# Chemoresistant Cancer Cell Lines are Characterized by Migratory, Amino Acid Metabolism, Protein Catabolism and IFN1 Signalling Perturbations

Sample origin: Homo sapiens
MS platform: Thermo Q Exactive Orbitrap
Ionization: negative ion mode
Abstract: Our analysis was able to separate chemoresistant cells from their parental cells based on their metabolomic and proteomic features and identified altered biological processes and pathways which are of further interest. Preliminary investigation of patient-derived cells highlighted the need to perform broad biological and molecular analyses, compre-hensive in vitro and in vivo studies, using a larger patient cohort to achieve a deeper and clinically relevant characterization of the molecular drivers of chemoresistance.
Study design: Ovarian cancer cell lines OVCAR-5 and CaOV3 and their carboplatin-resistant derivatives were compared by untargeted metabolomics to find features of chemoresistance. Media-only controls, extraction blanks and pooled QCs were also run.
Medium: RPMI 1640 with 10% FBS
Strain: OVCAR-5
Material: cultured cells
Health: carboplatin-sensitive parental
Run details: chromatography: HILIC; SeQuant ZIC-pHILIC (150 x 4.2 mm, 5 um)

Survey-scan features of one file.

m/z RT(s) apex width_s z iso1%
195.8107 884 2.6e7 4 - -
160.8418 884 1.7e7 5 - -
199.8047 884 1.6e7 5 - -
162.8388 884 1.5e7 5 - -
94.9248 886 2.7e7 13 - -
96.9218 886 5.0e6 14 - -
152.8834 889 1.5e7 40 - -
150.8863 891 1.6e7 35 - -
266.8034 891 5.7e6 30 - -
332.8455 891 3.9e6 38 - -
208.8449 892 9.8e6 33 - -
212.8867 892 8.9e6 43 - -
268.8005 892 8.8e6 31 - -
212.8391 892 7.0e6 31 - -
336.8397 892 2.7e6 34 - -
96.9695 893 6.1e7 59 1 1
214.8837 893 8.8e6 41 - -
125.0008 893 4.1e6 45 - -
210.8420 894 1.3e7 34 - -
154.8805 895 5.6e6 38 - -
343.9000 895 2.8e6 11 - -
146.0456 896 8.8e7 12 1 5
92.9277 896 4.3e7 14 - -
204.0041 896 1.7e7 13 1 6
168.0275 896 1.2e7 13 1 6
128.0351 896 4.7e6 15 - -
208.0199 896 3.7e6 12 - -
215.0325 896 1.6e7 41 1 7
192.8758 896 1.2e7 50 - -
225.9861 896 9.5e6 13 1 6
283.9446 896 4.9e6 13 1 6
174.0405 897 2.6e7 10 1 6
270.7976 897 5.6e6 29 - -
96.9218 898 6.1e6 41 - -
334.8427 901 5.0e6 37 - -
216.8807 901 2.9e6 45 - -
248.8374 903 1.9e7 46 - -
252.8315 903 1.1e7 46 - -
171.0061 903 3.5e6 11 - -
145.0504 904 2.7e7 39 1 7
